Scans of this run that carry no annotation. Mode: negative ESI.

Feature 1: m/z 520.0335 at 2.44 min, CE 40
large (20-100%): [201.0712; 202.0788; 203.0872]
small (0-20%): [201.0279; 201.8896; 202.9777; 214.0032; 274.0239]

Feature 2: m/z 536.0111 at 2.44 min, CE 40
large (20-100%): [201.0718; 202.0788; 203.0872]
small (0-20%): [61.9884; 202.9775; 229.9803]

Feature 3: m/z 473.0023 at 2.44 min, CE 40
large (20-100%): [201.0714; 202.0788; 203.0868]
small (0-20%): [132.0127]

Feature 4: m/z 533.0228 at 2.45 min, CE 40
large (20-100%): [201.0713; 202.0788; 203.0870]
small (0-20%): [132.0122; 201.0251; 287.0144]

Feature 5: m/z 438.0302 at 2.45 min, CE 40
large (20-100%): [201.0712; 202.0788; 203.0867]
small (0-20%): [132.0130; 201.0266; 274.0247]

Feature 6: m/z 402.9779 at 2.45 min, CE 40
large (20-100%): [201.0715; 202.0788; 203.0865]
small (0-20%): [61.9885; 202.9762; 203.0522]

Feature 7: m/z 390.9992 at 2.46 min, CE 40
large (20-100%): [201.0717; 202.0788; 203.0872]
small (0-20%): [132.0129; 308.9955]

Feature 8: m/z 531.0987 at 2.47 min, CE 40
large (20-100%): [201.0717; 202.0788; 203.0872]
small (0-20%): [130.0876; 132.0128; 202.1027; 214.0140; 285.0888; 407.2619]

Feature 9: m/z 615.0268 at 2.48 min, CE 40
large (20-100%): [201.0715; 202.0788; 203.0870]
small (0-20%): [61.9884; 132.0125; 202.1029; 202.9783; 271.2346; 287.0134]

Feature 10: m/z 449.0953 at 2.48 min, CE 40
large (20-100%): [201.0717; 202.0788; 203.0869]
small (0-20%): [90.0228; 118.9054; 130.0878; 130.9466; 132.0127; 214.0158; 285.0901]

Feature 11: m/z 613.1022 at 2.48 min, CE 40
large (20-100%): [201.0712; 202.0788; 203.0867]
small (0-20%): [55.9948; 65.8872; 130.0878; 132.0127; 202.1029; 285.0907; 308.7389; 312.2403]

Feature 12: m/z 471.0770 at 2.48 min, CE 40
large (20-100%): [201.0717; 202.0788; 203.0868]
small (0-20%): [72.9730; 93.9050; 113.9225; 121.9653; 126.9469; 130.0881; 307.0722]

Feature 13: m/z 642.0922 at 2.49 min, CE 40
large (20-100%): [201.0717; 202.0788; 203.0867]
small (0-20%): [155.9876; 383.6922; 472.4666; 599.8279]

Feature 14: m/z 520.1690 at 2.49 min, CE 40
large (20-100%): [201.0716; 202.0788; 203.0871]
small (0-20%): [130.0878; 132.0130; 186.0573; 285.0892]

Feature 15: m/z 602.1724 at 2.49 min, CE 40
large (20-100%): [201.0715; 202.0788; 203.0868]
small (0-20%): [61.9886; 69.0476; 130.0877; 132.0130; 225.0641; 257.2997; 285.0905; 285.1248]

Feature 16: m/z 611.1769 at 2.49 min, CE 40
large (20-100%): [201.0724; 202.0788; 203.0867]
small (0-20%): [99.0282; 130.0870; 202.1027; 212.0906; 283.1625]

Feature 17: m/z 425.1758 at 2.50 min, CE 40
large (20-100%): [130.0875; 201.0717; 202.0788; 203.0868; 343.1735]
small (0-20%): [108.0603; 132.0126; 202.1031; 272.1017]

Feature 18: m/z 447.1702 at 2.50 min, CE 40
large (20-100%): [130.0875; 201.0712; 202.0788; 203.0866; 283.1635]
small (0-20%): [59.0139; 99.0386; 202.1028; 212.0905]

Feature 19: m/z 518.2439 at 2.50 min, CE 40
large (20-100%): [130.0874; 201.0719; 202.0788; 203.0870; 283.1646]
small (0-20%): [113.8990; 137.8273; 212.0907; 225.0642]

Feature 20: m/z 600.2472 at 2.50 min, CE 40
large (20-100%): [130.0877; 201.0715; 202.0788; 203.0866; 283.1625]
small (0-20%): [97.8911; 212.0916]

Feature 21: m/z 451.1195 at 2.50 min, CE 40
large (20-100%): [201.0715; 202.0788; 203.0868]
small (0-20%): [91.9138; 94.0075; 117.9164; 132.0128; 138.0544; 174.9877; 220.9918; 225.0647; 276.0358; 320.0200; 325.0335]

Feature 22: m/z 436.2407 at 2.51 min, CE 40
large (20-100%): [130.0875; 201.0723; 202.0788; 203.0866; 283.1647]
small (0-20%): [63.9060; 71.9790; 76.8937; 272.1004; 315.3864]

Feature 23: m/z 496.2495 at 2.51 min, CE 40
large (20-100%): [130.0876; 201.0712; 202.0788; 203.0866]
small (0-20%): [62.0893; 147.0712; 203.0521; 343.1727; 358.9095; 414.2475]

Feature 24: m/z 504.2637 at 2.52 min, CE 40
large (20-100%): [201.0720; 202.0788; 203.0865]
small (0-20%): [72.9259; 117.9538; 119.0171; 158.9270; 170.0844; 298.9875; 504.2625]

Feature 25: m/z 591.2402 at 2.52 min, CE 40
large (20-100%): [130.0872; 201.0718; 202.0788; 203.0861]
small (0-20%): [74.0245; 225.0654; 283.1660; 342.9943; 356.1599; 378.1429; 458.0617; 588.1049]

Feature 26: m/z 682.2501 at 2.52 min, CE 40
large (20-100%): [130.0874; 201.0714; 202.0788; 203.0864]
small (0-20%): [53.0063; 61.9888; 212.0921; 283.1652; 435.8513]

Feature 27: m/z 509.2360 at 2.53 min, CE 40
large (20-100%): [130.0876; 201.0714; 202.0788; 203.0861]
small (0-20%): [130.0680; 202.9784; 225.0649; 283.1649; 356.1584]

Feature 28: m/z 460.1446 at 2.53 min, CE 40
large (20-100%): [201.0721; 202.0788; 203.0862; 225.0644]
small (0-20%): [130.0663; 181.8931; 378.1404]

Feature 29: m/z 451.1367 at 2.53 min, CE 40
large (20-100%): [201.0714; 202.0788; 203.0863; 225.0646]
small (0-20%): [51.9431; 91.9140; 130.0668; 132.0133; 174.9876; 220.9928; 245.0297; 276.0346; 291.2387; 320.0246; 323.9622; 431.7467; 451.1351]

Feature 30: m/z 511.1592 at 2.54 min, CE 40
large (20-100%): [201.0716; 202.0788; 203.0854]
small (0-20%): [59.0594; 116.0508; 130.0665; 225.0638; 235.8378; 285.0875; 429.1519; 451.1367]

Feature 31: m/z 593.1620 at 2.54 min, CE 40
large (20-100%): [201.0713; 202.0788; 203.0857]
small (0-20%): [68.0191; 130.0877; 132.0128; 202.1027; 225.0650; 343.2856; 364.3173; 451.1335; 537.3248]

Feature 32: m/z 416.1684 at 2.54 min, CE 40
large (20-100%): [201.0722; 202.0788; 203.0862]
small (0-20%): [116.0506; 124.1562; 130.0880; 189.9725; 288.9921; 356.1466; 416.1656]

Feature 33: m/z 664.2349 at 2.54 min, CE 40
large (20-100%): [201.0720; 202.0788; 203.0860]
small (0-20%): [60.0916; 128.9007; 130.0872; 225.0651; 356.1612; 360.7164; 442.8925; 569.6656]

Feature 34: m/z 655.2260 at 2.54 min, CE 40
large (20-100%): [201.0716; 202.0788; 203.0855]
small (0-20%): [61.9885; 116.0510; 130.0660; 182.0252; 202.9143; 225.0646; 429.1532; 451.1391]

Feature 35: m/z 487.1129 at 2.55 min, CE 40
large (20-100%): [201.0713; 202.0788; 203.0856]
small (0-20%): [59.0137; 86.8732; 100.0793; 130.0880; 215.0429; 225.0650; 261.0417; 367.3609]

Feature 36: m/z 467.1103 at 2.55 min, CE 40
large (20-100%): [201.0712; 202.0788; 203.0862]
small (0-20%): [87.9776; 130.0665; 165.8583; 225.0647; 241.0395; 317.1654]

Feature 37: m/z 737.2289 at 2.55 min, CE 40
large (20-100%): [201.0716; 202.0788; 203.0860]
small (0-20%): [202.1029; 202.9782; 225.0646; 429.1510; 451.1363; 473.1135; 652.9044]

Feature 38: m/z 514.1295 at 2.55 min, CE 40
large (20-100%): [61.9884; 201.0712; 202.0788; 203.0860]
small (0-20%): [203.0519; 288.0623; 349.8676; 372.1255]

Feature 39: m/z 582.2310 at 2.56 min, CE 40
large (20-100%): [201.0713; 202.0788; 203.0860]
small (0-20%): [116.0503; 130.0881; 202.9769; 203.0506; 225.0650; 356.1565; 429.1534]

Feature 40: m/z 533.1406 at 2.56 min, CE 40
large (20-100%): [201.0714; 202.0788; 203.0864]
small (0-20%): [130.0667; 202.9781; 225.0648; 451.1331; 473.1180; 477.6585]

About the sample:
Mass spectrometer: Thermo Orbitrap Exploris 120
Sample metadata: run type: pooled QC; chromatography: HILIC; Atlantis Premier BEH Z-HILIC Column (2.1 × 100 mm, 1.7 μm); material: Tumor cells
Dataset: Metabolic Flux Analysis of Glycolysis and the Pentose Phosphate Pathway Using U-¹³C-Glucose Stable Isotope Tracing in Wild-type and sgTIGAR HT-29 Cl.16E Cells
Accession: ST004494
